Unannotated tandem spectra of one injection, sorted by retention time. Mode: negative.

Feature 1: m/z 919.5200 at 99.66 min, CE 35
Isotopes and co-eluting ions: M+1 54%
mass/charge intensity
413.279     5.9
431.436     7.7
487.411     9.2
505.464     18.9
755.521     4.2
773.525     100.0

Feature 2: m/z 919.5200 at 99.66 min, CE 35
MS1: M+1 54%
mass/charge intensity
413.406     5.7
431.351     9.9
487.438     10.9
488.523     3.6
505.364     19.4
506.442     6.6
755.606     5.3
756.613     3.8
773.552     100.0
774.552     50.9

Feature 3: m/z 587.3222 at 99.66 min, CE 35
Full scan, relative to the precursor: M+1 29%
mass/charge intensity
279.220     100.0
465.362     1.1
543.394     2.9
568.971     5.0
569.842     3.3
587.320     6.9

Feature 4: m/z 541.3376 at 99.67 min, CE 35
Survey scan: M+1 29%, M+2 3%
mass/charge intensity
213.161     4.1
324.938     2.5
381.781     3.7
409.154     4.2
420.361     2.6
459.333     4.3
467.503     10.9
481.651     17.8
511.687     6.9
523.433     100.0

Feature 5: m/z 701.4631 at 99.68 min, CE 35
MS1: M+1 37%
mass/charge intensity
431.008     5.1
447.357     28.2
448.325     9.2
555.544     100.0
654.806     5.8
657.753     3.6
683.603     58.9
684.680     22.5
685.669     38.4
686.663     15.2

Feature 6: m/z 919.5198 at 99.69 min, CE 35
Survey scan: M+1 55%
mass/charge intensity
413.441     4.7
431.302     8.3
487.477     9.2
505.439     17.7
755.576     6.6
773.523     100.0

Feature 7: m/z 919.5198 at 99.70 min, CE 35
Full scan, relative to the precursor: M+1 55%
mass/charge intensity
413.421     5.8
431.323     10.7
487.423     13.4
488.524     2.7
505.414     20.7
506.509     5.5
755.533     5.9
756.663     2.5
773.574     100.0
774.562     48.5

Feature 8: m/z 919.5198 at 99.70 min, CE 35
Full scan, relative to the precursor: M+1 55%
mass/charge intensity
431.326     7.6
432.436     4.6
487.431     6.6
488.433     7.6
505.405     11.6
506.408     12.9
756.543     5.5
773.575     20.4
774.582     100.0
775.556     32.0

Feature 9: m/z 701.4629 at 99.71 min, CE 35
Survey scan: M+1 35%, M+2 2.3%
mass/charge intensity
371.279     5.8
431.163     4.8
432.260     5.7
447.415     23.7
448.341     5.4
555.498     100.0
683.539     45.5
684.508     24.3
685.606     32.7
686.733     28.4

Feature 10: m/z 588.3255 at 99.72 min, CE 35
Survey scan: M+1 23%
mass/charge intensity
189.245     1.2
279.272     100.0
280.311     45.1
294.307     1.4
334.236     1.5
376.241     1.4
530.378     2.4
544.616     3.3
569.529     5.3
570.549     7.7

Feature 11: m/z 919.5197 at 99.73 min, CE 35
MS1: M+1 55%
mass/charge intensity
413.401     9.0
431.447     10.3
487.368     12.1
488.401     6.1
505.406     23.1
506.364     9.7
755.624     4.7
756.582     4.5
773.561     100.0
774.556     62.5

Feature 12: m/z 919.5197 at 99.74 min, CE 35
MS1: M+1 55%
mass/charge intensity
431.383     6.0
432.393     5.4
487.491     6.5
488.524     6.7
505.351     11.3
506.371     13.6
756.537     4.3
773.497     20.1
774.561     100.0
775.658     37.8

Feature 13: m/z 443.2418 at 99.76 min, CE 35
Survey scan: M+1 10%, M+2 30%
mass/charge intensity
144.939     14.2
382.255     16.0
385.408     18.1
387.381     100.0
389.441     28.2
397.081     11.8
398.171     15.3
407.298     41.8
424.167     13.4
425.397     74.5

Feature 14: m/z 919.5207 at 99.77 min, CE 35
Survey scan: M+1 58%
mass/charge intensity
431.422     6.8
432.351     5.7
487.397     6.8
488.489     7.6
505.418     14.1
506.398     14.1
756.580     4.5
773.712     28.5
774.580     100.0
775.639     31.0

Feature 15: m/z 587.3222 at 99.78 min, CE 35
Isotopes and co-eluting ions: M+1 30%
mass/charge intensity
279.237     100.0
280.222     26.5
293.343     1.3
303.149     2.0
423.311     1.5
492.292     2.4
527.663     1.3
569.612     3.3
570.287     1.7
571.167     2.3

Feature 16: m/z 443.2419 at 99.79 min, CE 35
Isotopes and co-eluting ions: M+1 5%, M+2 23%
mass/charge intensity
313.234     14.0
327.339     19.2
335.229     17.7
353.356     22.3
387.360     100.0
389.397     22.6
397.243     25.6
399.119     26.8
407.489     25.0
424.943     59.1

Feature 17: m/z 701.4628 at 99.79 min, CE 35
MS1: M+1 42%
mass/charge intensity
413.429     10.9
447.299     57.3
448.478     20.9
555.548     100.0
556.615     51.3
655.745     11.1
683.716     64.4
684.750     68.3
685.671     35.4
686.745     38.0

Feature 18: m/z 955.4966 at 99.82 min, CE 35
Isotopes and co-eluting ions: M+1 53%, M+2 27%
mass/charge intensity
599.388     24.4
700.936     91.5
811.237     42.3
821.700     47.4
829.739     46.3
867.826     61.0
881.110     90.9
908.253     27.9
937.478     34.7
939.172     100.0

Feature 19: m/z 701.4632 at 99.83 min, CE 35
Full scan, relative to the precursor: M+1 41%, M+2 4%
mass/charge intensity
430.825     5.7
447.315     25.5
448.224     9.8
555.490     100.0
556.617     44.2
683.660     35.8
684.727     32.6
685.829     29.4
686.774     15.4
687.776     11.2

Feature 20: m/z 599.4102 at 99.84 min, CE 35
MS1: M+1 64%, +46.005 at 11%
mass/charge intensity
217.132     4.2
301.238     6.5
473.247     4.1
509.431     3.8
521.532     4.4
523.373     5.0
541.342     9.6
553.339     6.5
563.491     39.3
581.516     100.0

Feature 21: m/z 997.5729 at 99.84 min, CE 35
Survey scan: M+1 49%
mass/charge intensity
545.262     20.6
668.467     20.1
774.994     42.5
897.637     19.7
920.969     19.6
953.570     68.8
958.654     19.0
980.859     59.3
981.768     100.0
982.817     46.6

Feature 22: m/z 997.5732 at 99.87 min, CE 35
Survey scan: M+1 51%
mass/charge intensity
545.154     32.2
668.509     46.4
669.315     27.1
728.493     19.2
851.518     18.8
893.467     12.9
967.566     9.8
980.267     21.8
981.598     100.0
982.661     11.7

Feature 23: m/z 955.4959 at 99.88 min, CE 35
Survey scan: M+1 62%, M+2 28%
mass/charge intensity
624.123     43.9
699.788     64.7
701.002     58.9
810.057     35.4
811.203     41.0
859.746     81.4
909.872     43.2
911.401     82.9
913.551     42.4
938.295     100.0

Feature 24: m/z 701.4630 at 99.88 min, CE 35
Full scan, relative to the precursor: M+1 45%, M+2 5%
mass/charge intensity
447.345     67.2
448.363     24.4
449.131     15.6
555.497     97.4
556.586     54.2
683.654     100.0
684.614     70.8
685.577     82.9
686.586     35.6
687.674     10.5

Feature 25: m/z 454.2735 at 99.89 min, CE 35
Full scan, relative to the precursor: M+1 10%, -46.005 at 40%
mass/charge intensity
407.396     19.1
408.350     100.0
410.371     2.7
435.000     1.3
436.356     4.7

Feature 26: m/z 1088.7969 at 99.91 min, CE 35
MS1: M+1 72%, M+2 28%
mass/charge intensity
495.717     23.3
740.577     28.8
758.820     49.3
759.581     44.6
869.999     26.9
981.251     27.5
1005.019    15.7
1042.877    100.0
1043.634    44.2
1072.191    24.9

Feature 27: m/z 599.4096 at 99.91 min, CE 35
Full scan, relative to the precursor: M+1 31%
mass/charge intensity
327.362     14.9
343.218     7.7
439.365     8.6
521.274     6.4
539.569     6.1
541.417     15.9
553.505     7.1
563.484     70.7
580.931     7.8
581.579     100.0

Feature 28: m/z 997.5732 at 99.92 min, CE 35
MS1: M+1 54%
mass/charge intensity
410.220     10.3
605.219     7.8
653.750     37.1
668.253     17.1
669.296     38.3
895.963     6.5
923.825     7.1
980.740     49.9
981.720     100.0
982.666     28.1

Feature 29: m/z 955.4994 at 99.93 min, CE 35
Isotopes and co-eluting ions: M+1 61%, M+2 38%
mass/charge intensity
649.162     29.2
700.798     36.1
739.329     19.4
826.888     28.3
895.882     50.1
909.980     21.0
911.813     100.0
915.129     25.5
918.557     65.3
928.106     63.1

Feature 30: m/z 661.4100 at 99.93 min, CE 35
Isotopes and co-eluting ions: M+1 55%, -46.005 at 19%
mass/charge intensity
311.277     10.0
393.385     10.0
415.216     10.4
431.362     9.5
579.576     9.3
597.239     42.4
615.265     100.0
618.290     9.2
643.665     9.2
645.020     19.9

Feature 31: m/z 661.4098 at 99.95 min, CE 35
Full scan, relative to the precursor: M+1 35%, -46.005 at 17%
mass/charge intensity
299.352     10.2
513.505     8.7
577.244     9.6
597.546     23.9
599.177     8.5
607.688     8.6
615.345     100.0
618.017     9.8
625.495     10.6
644.135     10.1

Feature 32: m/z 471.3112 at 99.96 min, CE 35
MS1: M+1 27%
mass/charge intensity
383.462     1.1
409.498     4.7
424.903     1.2
427.425     100.0
452.417     1.1
453.277     1.5

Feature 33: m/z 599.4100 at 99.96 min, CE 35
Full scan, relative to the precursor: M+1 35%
mass/charge intensity
327.322     13.9
523.171     16.7
524.790     7.0
541.640     10.5
542.546     7.9
554.200     11.8
563.443     46.5
564.446     42.7
581.507     100.0
582.558     64.1

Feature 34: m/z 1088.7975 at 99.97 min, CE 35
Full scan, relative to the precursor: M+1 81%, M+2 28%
mass/charge intensity
404.418     5.0
629.381     8.3
713.543     27.6
759.487     11.1
790.939     8.3
801.881     7.9
834.709     3.8
836.921     5.2
1043.735    100.0
1057.294    20.6

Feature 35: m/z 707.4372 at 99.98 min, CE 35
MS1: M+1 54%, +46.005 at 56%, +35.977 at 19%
mass/charge intensity
205.205     10.3
211.200     75.7
277.228     100.0
299.133     15.2
429.246     50.7
447.244     31.9
653.600     30.1
675.402     16.8
689.142     22.3
689.907     17.6

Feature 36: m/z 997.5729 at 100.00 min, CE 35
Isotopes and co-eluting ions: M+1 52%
mass/charge intensity
397.190     16.9
740.654     57.5
761.917     44.0
772.103     37.8
783.452     35.4
868.296     18.9
909.528     34.5
911.774     24.2
979.323     100.0
980.569     89.2

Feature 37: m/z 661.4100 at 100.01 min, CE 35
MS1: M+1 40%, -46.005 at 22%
mass/charge intensity
513.155     20.0
539.252     23.3
557.326     13.8
596.989     34.6
597.667     34.1
614.082     22.4
615.290     100.0
617.518     31.2
643.457     22.2
646.388     18.9

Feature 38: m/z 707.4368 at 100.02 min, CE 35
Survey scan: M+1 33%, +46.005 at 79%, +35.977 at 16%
mass/charge intensity
211.148     60.1
253.195     20.8
277.293     100.0
299.215     9.7
429.368     54.9
447.167     68.4
447.786     7.2
513.221     15.4
646.188     12.8
689.628     32.9

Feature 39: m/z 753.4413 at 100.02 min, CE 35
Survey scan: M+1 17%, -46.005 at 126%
mass/charge intensity
227.153     33.3
437.491     31.1
471.396     31.2
607.974     31.3
661.617     61.5
669.314     94.9
706.198     33.3
707.155     100.0
708.741     60.2
735.311     32.3

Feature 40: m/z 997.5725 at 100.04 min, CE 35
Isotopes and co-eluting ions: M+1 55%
mass/charge intensity
383.401     99.6
566.647     39.2
705.446     36.7
738.962     65.9
759.901     55.7
779.423     87.9
960.803     41.1
979.028     100.0
979.640     89.6
980.581     93.6

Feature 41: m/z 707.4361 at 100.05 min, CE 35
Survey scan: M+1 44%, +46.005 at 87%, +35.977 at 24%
mass/charge intensity
211.110     100.0
253.241     12.3
429.345     44.8
443.779     10.7
447.295     81.3
453.940     10.1
513.271     15.1
653.302     10.4
663.301     12.5
689.616     33.8

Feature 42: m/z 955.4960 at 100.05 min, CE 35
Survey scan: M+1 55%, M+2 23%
mass/charge intensity
387.893     63.2
493.165     72.0
564.250     100.0
654.456     87.8
686.377     71.8
701.793     69.3
703.719     60.5
861.206     64.4
910.775     52.3
920.637     81.6

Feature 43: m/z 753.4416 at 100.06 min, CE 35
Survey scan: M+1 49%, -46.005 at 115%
mass/charge intensity
543.424     25.5
641.591     31.2
665.995     39.8
670.277     17.0
685.598     18.0
699.920     41.7
707.474     20.4
709.243     37.4
735.314     100.0
736.288     18.7

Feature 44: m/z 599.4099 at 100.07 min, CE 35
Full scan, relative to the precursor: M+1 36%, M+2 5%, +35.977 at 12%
mass/charge intensity
327.387     32.7
328.407     9.5
419.445     7.5
439.534     11.7
523.157     9.2
554.329     11.0
563.488     65.5
564.567     46.3
581.543     100.0
582.555     71.3

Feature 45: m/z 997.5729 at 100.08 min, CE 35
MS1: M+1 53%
mass/charge intensity
667.110     65.0
705.590     32.5
845.226     48.9
915.892     60.9
933.334     80.6
950.778     34.8
961.822     55.0
964.818     42.5
978.377     45.3
979.755     100.0

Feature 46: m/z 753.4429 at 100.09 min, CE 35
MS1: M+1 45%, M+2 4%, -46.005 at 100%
mass/charge intensity
220.994     33.0
486.461     12.7
565.355     12.2
605.061     14.7
669.396     100.0
683.998     14.2
693.331     19.1
707.281     70.4
708.944     14.9
735.003     12.2

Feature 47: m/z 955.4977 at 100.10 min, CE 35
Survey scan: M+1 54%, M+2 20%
mass/charge intensity
453.367     24.1
626.108     80.0
638.010     23.1
763.249     39.9
790.153     26.2
831.057     25.8
881.962     31.2
936.107     71.6
938.577     71.8
940.150     100.0

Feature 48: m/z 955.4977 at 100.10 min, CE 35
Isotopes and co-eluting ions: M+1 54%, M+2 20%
mass/charge intensity
425.364     7.3
469.389     100.0
626.508     7.4
627.140     8.1
640.261     4.3
831.988     7.6
843.562     5.1
895.648     5.9
936.844     4.9
941.527     3.3

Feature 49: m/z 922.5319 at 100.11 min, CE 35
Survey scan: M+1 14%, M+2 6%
mass/charge intensity
432.381     6.9
433.384     5.9
505.426     6.5
506.378     13.9
507.357     12.2
757.591     7.0
773.573     6.7
774.734     50.0
775.626     100.0
776.651     31.0

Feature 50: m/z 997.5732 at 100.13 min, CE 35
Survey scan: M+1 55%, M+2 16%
mass/charge intensity
667.932     17.6
668.643     31.4
687.378     6.9
801.721     11.3
847.756     6.4
910.941     10.3
943.954     5.1
969.848     6.5
980.703     100.0
981.925     7.6

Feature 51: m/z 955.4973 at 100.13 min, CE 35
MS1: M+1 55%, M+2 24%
mass/charge intensity
623.516     34.0
680.474     36.6
795.234     65.3
809.640     30.9
825.240     32.7
898.306     30.9
910.301     61.2
920.492     28.7
924.646     32.3
938.320     100.0

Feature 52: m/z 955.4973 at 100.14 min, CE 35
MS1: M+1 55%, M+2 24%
mass/charge intensity
425.159     4.0
469.355     100.0
495.523     2.6
627.318     4.2
765.215     5.7
767.407     3.6
811.775     2.7
895.400     2.7
938.738     4.9
939.598     2.4

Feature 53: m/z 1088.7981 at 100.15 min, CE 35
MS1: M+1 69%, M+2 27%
mass/charge intensity
347.135     5.4
560.631     4.8
712.277     9.1
729.142     7.9
758.446     19.7
759.547     24.8
1001.315    16.0
1042.646    24.2
1043.719    100.0
1072.788    6.7

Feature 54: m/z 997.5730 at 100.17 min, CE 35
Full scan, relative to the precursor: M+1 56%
mass/charge intensity
637.167     3.7
668.493     56.5
842.425     4.0
850.711     4.2
910.585     6.9
936.068     5.0
951.534     3.8
976.838     7.2
980.558     100.0
981.723     6.5

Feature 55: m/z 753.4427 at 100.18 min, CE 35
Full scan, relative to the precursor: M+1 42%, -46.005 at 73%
mass/charge intensity
278.264     22.8
406.412     20.9
448.030     24.9
476.364     26.7
608.602     30.9
670.418     38.9
708.312     100.0
711.229     22.3
727.225     48.3
735.500     42.1

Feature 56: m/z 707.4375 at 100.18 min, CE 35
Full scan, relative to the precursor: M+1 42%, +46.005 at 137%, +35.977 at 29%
mass/charge intensity
211.084     73.6
277.263     100.0
278.185     42.2
429.329     38.0
443.533     16.5
447.250     44.3
448.348     24.6
513.205     15.6
689.594     13.5
690.486     11.7

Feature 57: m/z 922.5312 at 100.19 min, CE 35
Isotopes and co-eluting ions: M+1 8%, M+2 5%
mass/charge intensity
432.312     8.3
433.302     9.4
488.490     12.7
505.345     7.2
506.371     13.5
507.552     7.4
773.947     12.5
774.729     37.0
775.606     100.0
776.601     46.8

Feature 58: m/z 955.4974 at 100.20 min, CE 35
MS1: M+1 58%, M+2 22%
mass/charge intensity
405.384     4.9
469.300     100.0
626.667     10.2
627.652     9.8
701.576     4.7
807.157     5.1
881.560     6.6
922.881     5.0
938.596     5.0
939.435     8.7

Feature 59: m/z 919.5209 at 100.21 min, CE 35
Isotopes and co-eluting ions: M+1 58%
mass/charge intensity
413.450     6.3
431.328     10.2
487.422     11.7
505.502     20.1
755.607     7.3
773.517     100.0

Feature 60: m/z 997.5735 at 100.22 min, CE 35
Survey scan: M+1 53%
mass/charge intensity
539.164     6.4
607.897     4.6
668.408     22.6
700.256     4.8
755.563     7.0
896.506     4.8
908.290     4.0
938.143     8.7
980.669     100.0
981.915     7.7

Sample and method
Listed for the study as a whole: Petroselinum crispum, blank sample
MS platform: LTQ-FT (Thermo Fisher Scientific)
This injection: treatment: cultivation shelf grown, 34S labeled; tissue: shoot; organism: Petroselinum crispum
Study: LC-MS analysis of parsley
